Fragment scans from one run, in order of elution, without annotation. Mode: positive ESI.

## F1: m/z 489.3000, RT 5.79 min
msms = [(433.2051,999),(432.2846,469),(377.1469,116),(376.1739,85),(431.3772,63),(433.9056,40)]

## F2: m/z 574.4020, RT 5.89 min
msms = [(520.5054,999),(524.8135,740),(557.4468,587),(467.3211,508),(466.4850,468),(556.4625,418),(488.3301,218),(502.5308,195),(565.8750,176),(497.2136,172),(539.3663,167),(503.6557,155),(548.4586,142),(434.1738,139),(486.9984,136),(433.4835,134),(335.2556,132),(306.7509,121),(429.7372,115),(351.9685,114),(512.3909,113),(513.1522,103),(388.3613,99),(559.3095,99),(515.4059,92),(569.2313,92),(474.1949,88),(317.8633,85),(405.7213,82),(410.9074,79),(528.2174,78),(177.1516,77),(514.2084,73),(510.3311,72),(420.2753,71),(400.4895,70)]

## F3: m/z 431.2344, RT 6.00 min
msms = [(375.1724,999),(319.1096,809),(263.0470,203)]

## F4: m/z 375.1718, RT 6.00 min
msms = [(319.1098,999),(375.1728,583),(263.0472,478)]

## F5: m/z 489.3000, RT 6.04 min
msms = [(433.2430,999),(432.2896,373),(472.3493,296),(471.3417,182),(377.2170,92),(376.2271,73),(431.3487,45)]

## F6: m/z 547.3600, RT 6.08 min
msms = [(538.3772,999),(487.3725,416),(481.1289,399),(530.4465,281),(529.3351,186),(488.3126,149),(479.1828,134),(533.2302,103),(475.1898,83),(541.3867,77),(350.0489,61),(475.8267,53),(503.3695,52),(539.4523,40),(453.2265,36),(431.2074,33),(133.1281,32),(379.4631,32),(532.2545,29),(515.5612,28),(177.2021,28),(469.2827,27),(396.9678,26),(273.7638,25),(318.0760,24),(432.1281,23),(335.7220,23),(353.2787,21)]

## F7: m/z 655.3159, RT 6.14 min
msms = [(543.1917,999),(599.2547,843),(369.1833,476),(313.1206,312),(655.3177,221),(487.1287,135),(181.0263,112),(283.1098,102),(227.0472,31),(231.0784,29),(175.0155,24),(331.1311,22)]

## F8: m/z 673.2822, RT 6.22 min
msms = [(561.1578,999),(617.2200,652),(505.0948,226),(387.1495,196),(331.0865,170),(673.2833,133),(198.9925,60)]

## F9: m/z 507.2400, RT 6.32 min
msms = [(414.7575,999),(400.0353,815),(400.7354,229),(498.7897,159),(406.2626,92),(391.9124,69),(489.2610,54),(449.1202,49),(454.3722,47),(447.2003,33),(451.0442,24),(471.2821,24)]

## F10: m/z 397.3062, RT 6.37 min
msms = [(379.2141,999),(337.1439,539),(290.0251,386),(361.2943,215),(267.1468,201),(309.1937,169),(380.2095,166),(351.1907,153),(271.1268,149),(323.2791,133),(339.1418,125),(290.7543,98),(209.0735,98),(295.1537,93),(335.1805,78),(353.3312,76),(304.7068,70),(164.9879,66),(341.1211,65),(369.3777,65),(365.0191,64),(297.2342,60),(317.2469,60),(237.1590,58),(193.2373,55),(177.0668,53),(321.0336,53),(271.7350,52),(223.1992,50),(123.0857,50),(275.1985,50),(241.2224,50),(355.2165,49),(219.2538,48),(342.1812,48),(320.1662,47)]

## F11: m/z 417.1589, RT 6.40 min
msms = [(361.0919,999),(417.1635,781),(279.0842,457),(335.1740,284),(305.0114,232),(215.1291,172),(223.0466,146),(228.9920,130),(147.0560,47),(271.2887,44),(165.0771,42),(387.1592,36),(159.0731,35),(211.0538,33),(187.1914,25),(399.3304,22),(193.1465,21)]

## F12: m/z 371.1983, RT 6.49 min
msms = [(215.0741,999),(159.0217,483),(165.1031,97),(211.0766,81),(83.0921,71),(315.1804,51)]

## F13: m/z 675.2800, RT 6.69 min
msms = [(563.1558,999),(619.2186,680),(507.0927,218),(389.1468,180),(562.1614,172),(333.0839,145),(675.2823,138),(618.2239,106),(200.9895,53),(561.1585,46),(506.0989,39),(388.1532,36),(332.0902,30),(331.0867,26),(387.1498,22)]

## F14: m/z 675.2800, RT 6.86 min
msms = [(619.2182,999),(563.1558,680),(675.2820,405),(618.2242,136),(389.1466,114),(562.1615,110),(507.0922,90),(133.0861,46),(333.0838,41),(561.1586,30)]

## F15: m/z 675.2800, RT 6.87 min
msms = [(619.2089,999),(618.4667,225),(568.8529,111),(563.1450,71),(617.4060,22),(619.8186,22)]

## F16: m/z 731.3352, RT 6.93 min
msms = [(673.3072,999),(713.5497,175),(675.2831,127),(714.6007,110),(664.7416,59),(633.2105,42),(513.2947,38),(676.1382,27),(671.5197,25),(531.6917,25),(532.3727,25),(674.4495,25),(521.2418,24),(653.7853,23),(646.3564,22)]

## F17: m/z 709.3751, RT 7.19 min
msms = [(184.0737,999),(597.1158,344),(653.1635,259),(367.0656,242),(568.4809,207),(592.7740,188),(366.1920,178),(339.8498,176),(279.0429,168),(226.9669,164),(490.5539,160),(266.7425,152)]

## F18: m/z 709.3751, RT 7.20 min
msms = [(709.3812,999),(653.1072,247),(691.4255,234),(651.3850,182),(692.3665,127),(666.3049,109),(665.3367,83),(690.6385,77),(649.3060,76),(624.2794,67),(650.5689,57),(409.1273,55),(673.4148,54),(677.2905,49),(632.4705,43),(481.1622,42),(674.2771,41),(700.8074,34),(648.5926,34),(561.3131,32),(621.4319,31),(603.1519,25),(575.0691,25),(619.2973,24),(647.3533,24),(593.4680,23),(663.3522,23),(479.1616,22),(633.3184,21),(465.2703,21),(667.1135,21),(597.3460,20),(471.2993,20),(581.3876,19),(367.2715,19),(259.1862,19)]

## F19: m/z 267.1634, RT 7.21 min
msms = [(249.1519,999),(211.1490,582),(169.0969,542),(123.1603,339),(197.1537,265),(209.1419,262),(225.2147,255),(231.1500,229),(207.2127,174),(221.2578,147),(203.2199,122),(193.1586,113),(177.1694,109),(239.1739,103),(109.1440,79),(121.1338,76),(155.1405,68),(179.2219,65),(248.1693,65),(189.2221,63),(167.1601,63),(171.2205,63),(185.1809,62),(250.0976,60),(191.0782,58),(137.1420,57),(151.1802,56),(235.2435,48),(213.1984,48),(222.9724,47),(173.1759,37),(127.1388,35),(145.1046,35),(119.1254,30),(157.1647,29),(139.1225,29)]

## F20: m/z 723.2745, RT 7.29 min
msms = [(367.0630,999),(437.1414,631),(311.0004,295),(245.0941,163),(667.2126,101),(381.0787,97),(189.0314,60),(611.1494,59),(423.1258,52),(723.2755,50),(248.9848,40)]

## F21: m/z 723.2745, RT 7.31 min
msms = [(667.2673,999),(367.0567,222),(437.1511,207),(423.1071,82),(611.1931,48),(705.5247,35),(310.9747,23),(706.6276,21)]

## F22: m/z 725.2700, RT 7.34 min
msms = [(369.0602,999),(439.1386,627),(312.9975,291),(245.0941,183),(367.0633,156),(368.0663,146),(438.1449,106),(669.2100,106),(383.0761,85),(189.0315,78),(437.1415,74),(613.1479,64),(311.0001,63),(425.1245,54),(725.2725,52),(250.9815,47),(312.0038,33)]

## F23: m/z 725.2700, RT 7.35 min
msms = [(669.2092,999),(369.0599,229),(439.1177,188),(668.2540,171),(425.0932,74),(613.2023,51),(667.3054,43),(368.1201,36),(670.2932,27),(312.9919,25),(708.4377,24),(438.2805,23),(707.4377,22),(367.1015,21)]

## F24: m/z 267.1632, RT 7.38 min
msms = [(249.1424,999),(169.0528,453),(208.9682,261),(225.2025,258),(211.1369,238),(123.0923,221),(183.2216,198),(231.2176,170),(207.1241,165),(179.1295,116),(193.1888,110),(221.2386,100),(197.2153,93),(97.1170,85),(239.2277,75),(213.1031,63),(203.1557,63),(83.1127,55),(171.2065,55),(223.1273,55),(137.1563,51),(177.1302,47),(163.0903,47),(139.1493,45),(121.0621,44),(130.1115,37),(217.2374,33),(161.1140,31),(205.1170,31),(235.2549,30),(189.1715,30),(185.1280,28),(176.1773,28),(224.1613,27),(153.1270,26),(250.2776,25)]

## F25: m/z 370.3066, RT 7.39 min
msms = [(370.3106,999),(132.0567,664),(352.2899,178),(324.2727,76),(86.0780,40),(90.0417,39),(310.1535,35),(353.2088,20),(329.1258,18),(114.0530,15),(362.2106,15),(328.1779,15)]

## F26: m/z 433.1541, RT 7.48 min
msms = [(377.0663,999),(335.1461,482),(321.0050,350),(279.0889,312),(215.1077,116),(244.9431,115),(223.0266,104),(271.1844,69),(326.7614,62),(159.0591,36)]

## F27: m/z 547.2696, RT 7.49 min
msms = [(529.3677,999),(491.1242,884),(530.4337,534),(489.3093,112),(511.5056,111),(528.3719,105),(503.4052,102),(487.3694,95),(538.6199,74),(486.5496,66),(284.1921,57),(459.2910,57),(471.2670,43),(470.4420,41),(237.2525,39),(469.2971,37),(319.1018,36),(403.2158,35),(512.4415,32),(265.2335,32),(484.4752,31),(501.2974,30),(393.7746,29),(320.1929,29),(485.4073,28),(537.8350,27),(457.2602,27),(505.1669,26),(357.1378,26),(510.8236,25),(261.2804,24),(291.2413,24),(209.1147,23),(441.3695,23),(361.3065,23),(531.1038,22)]

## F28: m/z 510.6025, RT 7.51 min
msms = [(192.0959,999),(210.1288,740),(163.1170,490),(191.0899,421),(193.1020,360),(164.1231,323),(162.1108,97),(133.0843,60),(134.0905,48),(211.1334,30),(209.1226,29),(150.0855,26),(191.1117,21)]

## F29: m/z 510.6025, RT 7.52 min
msms = [(210.1222,999),(491.6521,399),(192.1030,357),(191.1043,173),(193.0788,145),(163.1200,117),(211.0848,71),(209.1532,65),(490.5956,40),(454.1314,29),(164.1468,26),(150.1108,24)]

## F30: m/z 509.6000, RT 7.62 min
msms = [(192.0959,999),(191.0898,813),(163.1170,579),(210.1288,480),(209.1225,429),(162.1107,294),(193.1021,227),(164.1231,209),(321.0293,130),(190.0836,88),(133.0841,83),(134.0903,36),(191.1121,30),(147.1172,30),(150.0855,27),(149.0795,24),(161.1044,21),(509.5954,21)]

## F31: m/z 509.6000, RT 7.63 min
msms = [(491.5818,999),(210.1240,840),(209.0880,768),(192.1048,447),(191.1197,397),(462.6706,302),(453.1235,204),(163.0950,137),(162.1236,114),(193.0894,102),(327.2953,77),(335.2579,58),(492.3301,52),(190.0671,49),(321.0231,37),(133.0766,35),(211.1841,35),(489.6686,29),(149.1130,27),(271.2519,27),(164.1274,26),(150.1379,26),(279.1733,23),(397.0687,21)]

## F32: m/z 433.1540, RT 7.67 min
msms = [(377.0943,999),(335.1433,399),(326.7461,362),(321.0117,303),(279.0831,275),(424.7592,160),(415.4477,132),(215.1937,124),(244.9763,100),(223.0374,97),(271.2893,88),(389.2531,76),(318.2444,69),(416.3152,58),(323.0154,40),(289.1182,39),(373.1532,34),(127.0651,31),(141.1297,30),(159.0513,28),(348.2500,27),(205.0696,25)]

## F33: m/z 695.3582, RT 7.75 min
msms = [(686.6348,999),(687.5276,343),(652.5335,256),(637.4186,159),(638.4166,99),(661.5061,81),(677.2313,77),(441.1609,66),(565.5368,65),(677.8315,65),(634.8174,63),(499.3143,59),(660.3485,52),(253.1323,49),(649.5187,48),(582.7866,45),(415.4641,43),(654.4736,42),(659.3299,41),(668.1245,34),(685.0920,30),(360.2955,30),(680.3652,29),(635.6030,27),(647.2859,27),(619.5628,26),(510.4048,26),(349.3021,24),(295.0959,22),(658.4337,22),(639.4866,22),(547.4261,21),(549.5829,20),(611.5184,20)]

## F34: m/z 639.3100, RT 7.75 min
msms = [(583.2495,999),(527.1866,314),(582.2473,269),(526.1842,162),(639.3128,154),(394.0903,88),(395.0922,72),(393.0872,51),(338.0277,36),(337.0241,32),(471.1233,27),(525.1797,25),(339.0287,24),(470.1217,23)]

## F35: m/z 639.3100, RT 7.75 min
msms = [(582.4236,999),(583.1295,612),(581.7648,263),(526.3007,36)]

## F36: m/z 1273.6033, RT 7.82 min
msms = [(581.2429,999),(637.3071,239),(525.1831,219),(393.0870,70),(337.0217,55),(469.0938,24),(192.2460,23),(200.0621,23),(974.9830,23),(853.7465,21),(492.8427,21),(571.2602,21),(481.7860,20),(413.9971,20)]

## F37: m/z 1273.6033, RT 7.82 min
msms = [(637.3121,999),(581.2849,382),(525.2195,130),(637.9630,31),(469.1396,21)]

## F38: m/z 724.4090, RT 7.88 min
msms = [(638.3949,999),(637.2555,587),(713.2672,313),(706.6212,295),(513.2182,277),(606.5634,215),(478.4065,197),(675.5337,190),(659.4814,181),(367.4482,177),(707.4387,172),(696.3413,164),(491.0808,157),(668.2430,122),(583.3453,114),(255.2053,113),(693.3409,99),(620.3104,96),(380.3000,89),(337.2483,88),(679.8443,71),(439.4249,68),(689.8492,61),(639.5404,58),(521.4341,39),(294.2130,38),(267.1523,38),(678.4302,32)]

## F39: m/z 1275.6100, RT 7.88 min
msms = [(638.3424,999),(637.3298,670),(639.3251,603),(582.2789,394),(581.3348,305),(583.2518,189),(526.1882,147),(525.1512,98),(527.2781,31),(469.1704,23)]

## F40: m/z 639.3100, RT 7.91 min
msms = [(583.2498,999),(527.1868,323),(582.2473,240),(526.1848,152),(639.3126,144),(394.0901,83),(395.0921,78),(393.0875,47),(338.0280,36),(471.1240,32),(337.0248,29),(339.0288,27),(525.1799,23),(470.1249,22)]

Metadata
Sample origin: Homo sapiens
Instrument: LTQ Velos ETD
Method: LC-MS/MS lipidomics, positive mode
Material: cerebrospinal fluid
Clinical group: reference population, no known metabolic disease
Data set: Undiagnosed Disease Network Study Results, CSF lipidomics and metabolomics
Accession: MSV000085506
